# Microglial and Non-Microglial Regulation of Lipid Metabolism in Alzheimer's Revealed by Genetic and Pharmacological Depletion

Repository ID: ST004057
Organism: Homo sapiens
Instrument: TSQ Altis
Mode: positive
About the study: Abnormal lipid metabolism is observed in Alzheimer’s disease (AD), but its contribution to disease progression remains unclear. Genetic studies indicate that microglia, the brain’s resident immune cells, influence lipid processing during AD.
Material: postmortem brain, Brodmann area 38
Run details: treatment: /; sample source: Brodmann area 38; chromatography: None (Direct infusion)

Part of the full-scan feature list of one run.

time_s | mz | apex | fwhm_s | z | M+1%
4 | 809.0 | 5.0e5 | 6 | - | -
4 | 584.5 | 6.9e5 | 4 | - | -
5 | 682.8 | 2.8e5 | 4 | - | -
5 | 733.7 | 2.6e5 | 5 | - | -
7 | 567.3 | 2.8e5 | 4 | - | -
7 | 831.2 | 2.0e5 | 5 | - | -
7 | 704.5 | 4.5e5 | 4 | - | -
7 | 694.0 | 3.3e5 | 5 | - | -
7 | 689.6 | 3.2e5 | 5 | - | -
7 | 698.0 | 2.9e5 | 5 | - | -
9 | 805.0 | 2.5e5 | 8 | - | -
10 | 507.3 | 2.4e5 | 4 | - | -
